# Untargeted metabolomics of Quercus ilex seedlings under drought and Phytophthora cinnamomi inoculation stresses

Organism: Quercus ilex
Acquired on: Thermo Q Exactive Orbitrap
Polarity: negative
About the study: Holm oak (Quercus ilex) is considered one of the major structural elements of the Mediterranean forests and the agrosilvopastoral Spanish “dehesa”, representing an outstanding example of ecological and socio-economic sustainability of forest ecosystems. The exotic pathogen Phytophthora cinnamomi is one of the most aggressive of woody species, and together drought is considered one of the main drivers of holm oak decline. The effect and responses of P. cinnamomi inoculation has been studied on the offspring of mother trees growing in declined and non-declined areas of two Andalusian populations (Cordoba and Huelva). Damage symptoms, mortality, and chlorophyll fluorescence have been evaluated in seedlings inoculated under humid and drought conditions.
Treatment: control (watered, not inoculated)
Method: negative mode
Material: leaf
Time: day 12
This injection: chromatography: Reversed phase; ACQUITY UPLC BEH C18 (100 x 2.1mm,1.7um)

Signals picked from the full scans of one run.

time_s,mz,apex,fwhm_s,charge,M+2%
635,537.3276,2.1e6,3,-,-
635,529.1461,1.2e6,17,-,-
635,725.3960,9.3e5,4,-,-
635,175.0246,5.6e5,6,-,-
636,379.1557,1.4e6,7,-,-
636,885.4851,9.3e5,3,1,-
636,431.2199,6.8e5,4,-,-
636,597.1335,6.3e5,16,1,-
637,279.1633,1.2e6,3,-,-
637,587.3561,9.7e5,4,-,-
637,478.2935,9.6e5,3,-,-
637,519.3686,8.6e5,3,-,-
637,869.5264,4.9e5,4,1,-
638,452.2781,1.9e6,2,-,-
638,591.3275,3.0e6,3,1,-
638,593.2729,1.0e6,4,1,-
638,659.3153,9.1e5,3,-,-
639,563.3432,3.6e6,2,1,-
639,631.3306,7.9e5,2,-,-
640,537.3276,2.8e6,3,-,-
640,131.9442,2.1e6,246,-,-
640,132.9424,5.7e5,159,-,-
640,605.3152,5.2e5,9,-,-
641,566.3459,4.4e6,3,-,-
641,112.9817,2.8e6,19,-,-
641,112.9819,2.8e6,15,-,-
641,463.2912,9.1e5,5,1,-
641,277.2170,5.9e5,3,-,-
642,99.9257,1.1e6,54,-,-
642,132.9233,6.9e5,232,-,-
642,113.5567,6.1e5,12,-,-
642,271.2277,1.3e6,3,-,-
642,421.1876,9.9e5,3,-,-
642,112.4182,6.1e5,10,-,-
644,563.3432,2.0e6,3,-,-
644,523.3400,1.6e6,6,-,-
644,723.4320,1.6e6,3,1,-
646,112.9815,2.9e6,21,-,-
647,421.2264,1.8e6,4,1,-
647,339.1995,4.6e6,19,1,5
